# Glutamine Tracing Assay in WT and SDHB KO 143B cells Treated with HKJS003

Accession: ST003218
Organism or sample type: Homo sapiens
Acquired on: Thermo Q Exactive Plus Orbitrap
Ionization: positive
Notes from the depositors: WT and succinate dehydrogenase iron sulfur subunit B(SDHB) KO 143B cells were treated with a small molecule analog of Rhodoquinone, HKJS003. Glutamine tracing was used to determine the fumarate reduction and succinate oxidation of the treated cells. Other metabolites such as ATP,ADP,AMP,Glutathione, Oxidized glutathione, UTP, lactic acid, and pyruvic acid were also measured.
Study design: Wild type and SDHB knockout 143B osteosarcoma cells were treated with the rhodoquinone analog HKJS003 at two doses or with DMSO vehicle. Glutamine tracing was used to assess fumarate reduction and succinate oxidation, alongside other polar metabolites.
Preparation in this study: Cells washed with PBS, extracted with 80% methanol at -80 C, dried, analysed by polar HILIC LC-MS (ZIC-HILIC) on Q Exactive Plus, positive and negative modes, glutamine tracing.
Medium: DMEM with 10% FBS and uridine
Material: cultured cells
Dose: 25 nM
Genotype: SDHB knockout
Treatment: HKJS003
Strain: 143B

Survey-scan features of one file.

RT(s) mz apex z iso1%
4 126.128 1.4e5 - -
6 128.144 1.7e5 - -
6 109.102 7.2e4 - -
10 104.071 2.5e5 - -
12 105.045 8.4e4 - -
12 118.090 3.5e4 - -
16 74.098 1.2e5 - -
16 175.131 2.4e4 - -
16 572.450 2.3e4 - -
18 222.112 2.7e4 - -
22 83.061 3.9e5 - -
22 104.071 2.6e5 - -
22 280.162 2.3e4 - -
23 136.062 3.2e5 - -
23 141.114 1.1e5 - -
23 205.086 2.5e4 - -
28 104.107 4.2e5 - -
28 205.137 2.6e4 - -
29 156.113 3.0e4 - -
29 183.186 3.0e4 - -
29 201.160 3.0e4 - -
31 118.091 4.6e4 - -
34 81.045 2.3e5 - -
35 130.155 8.8e4 - -
35 124.059 2.5e4 - -
35 458.348 2.4e4 - -
37 104.071 2.7e5 - -
38 74.061 3.0e5 - -
38 235.081 2.4e4 - -
40 83.061 4.7e5 - -
40 172.147 2.4e4 - -
41 130.154 1.0e5 - -
41 105.045 9.6e4 - -
41 130.148 4.0e4 - -
41 285.181 2.8e4 - -
44 114.067 5.0e5 - -
45 280.163 2.7e4 - -
47 95.061 3.1e5 - -
47 220.170 2.8e4 - -
48 104.107 5.5e5 - -
48 81.045 2.3e5 - -
48 91.055 8.0e4 - -
48 387.137 2.7e4 - -
50 130.111 2.5e4 - -
51 222.112 3.3e4 - -
51 144.066 2.7e4 - -
53 104.107 5.1e5 - -
53 136.062 3.3e5 - -
53 130.169 4.0e4 - -
53 150.078 2.7e4 - -
53 141.066 2.4e4 - -
53 100.040 2.4e4 - -
53 496.421 2.3e4 - -
53 167.118 2.3e4 - -
54 114.067 5.1e5 - -
54 130.154 2.0e5 - -
54 118.082 5.5e4 - -
56 72.081 2.3e5 - -
56 171.186 2.7e4 - -
56 153.091 2.6e4 - -
56 412.190 2.4e4 - -
59 130.164 1.8e5 - -
59 105.045 1.0e5 - -
59 223.169 2.9e4 - -
59 130.207 2.7e4 - -
59 130.144 2.7e4 - -
59 96.064 2.3e4 - -
59 214.253 2.3e4 - -
60 130.166 7.8e4 - -
60 87.100 2.4e4 - -
62 131.156 9.6e4 - -
62 251.185 2.3e4 - -
63 130.167 4.1e4 - -
63 208.063 2.6e4 - -
63 130.112 2.5e4 - -
63 175.090 2.5e4 - -
64 131.165 7.7e4 - -
64 144.102 3.1e4 - -
64 180.067 2.8e4 - -
64 156.042 2.7e4 - -
64 126.055 2.5e4 - -
64 137.108 2.3e4 - -
64 272.259 2.3e4 - -
64 709.516 2.3e4 - -
66 132.166 9.4e4 - -
66 373.121 3.0e4 - -
66 127.123 3.0e4 - -
66 209.165 2.9e4 - -
66 130.174 2.6e4 - -
66 132.081 2.4e4 - -
69 178.115 2.3e4 - -
69 476.324 2.3e4 - -
70 129.139 3.5e4 - -
72 136.062 3.8e5 - -
72 256.176 2.7e4 - -
73 227.164 3.4e4 - -
73 114.055 2.9e4 - -
73 139.018 2.6e4 - -
73 140.127 2.4e4 - -
75 170.093 2.3e4 - -
